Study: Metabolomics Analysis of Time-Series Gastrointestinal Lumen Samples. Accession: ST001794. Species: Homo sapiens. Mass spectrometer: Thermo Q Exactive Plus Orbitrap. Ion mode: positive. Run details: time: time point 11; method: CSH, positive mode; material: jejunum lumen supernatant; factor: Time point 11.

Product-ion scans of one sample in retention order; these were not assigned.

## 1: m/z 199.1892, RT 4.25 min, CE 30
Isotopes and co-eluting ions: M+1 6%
• 74.0965 (9)
• 83.0858 (6)
• 199.1894 (999)

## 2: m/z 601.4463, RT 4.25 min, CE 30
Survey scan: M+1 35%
• 74.9470 (8)
• 200.8987 (8)
• 276.8634 (7)
• 528.0228 (7)
• 601.4462 (999)

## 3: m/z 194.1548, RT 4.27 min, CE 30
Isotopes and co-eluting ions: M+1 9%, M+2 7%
• 98.0602 (8)
• 135.0444 (46)
• 194.1547 (999)

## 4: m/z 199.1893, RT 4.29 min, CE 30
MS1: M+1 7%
• 74.0966 (8)
• 100.0757 (6)
• 199.1894 (999)

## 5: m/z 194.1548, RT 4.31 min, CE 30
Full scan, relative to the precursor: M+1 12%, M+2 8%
• 98.0604 (10)
• 135.0446 (36)
• 194.1547 (999)

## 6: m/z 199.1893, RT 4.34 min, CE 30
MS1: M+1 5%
• 74.0966 (8)
• 199.1894 (999)

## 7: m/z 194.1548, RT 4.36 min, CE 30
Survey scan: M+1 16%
• 135.0447 (35)
• 194.1546 (999)

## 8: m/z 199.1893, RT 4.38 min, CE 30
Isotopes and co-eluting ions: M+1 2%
• 74.0965 (9)
• 83.0857 (7)
• 199.1895 (999)

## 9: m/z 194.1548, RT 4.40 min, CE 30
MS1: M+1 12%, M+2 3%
• 98.0604 (10)
• 135.0445 (42)
• 194.1547 (999)

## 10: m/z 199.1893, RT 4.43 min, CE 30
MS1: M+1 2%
• 74.0968 (11)
• 100.0760 (7)
• 199.1894 (999)

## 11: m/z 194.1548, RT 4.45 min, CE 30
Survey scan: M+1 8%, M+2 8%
• 98.0604 (10)
• 135.0444 (32)
• 194.1547 (999)

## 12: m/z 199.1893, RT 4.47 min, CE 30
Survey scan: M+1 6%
• 74.0966 (11)
• 100.0755 (5)
• 199.1895 (999)
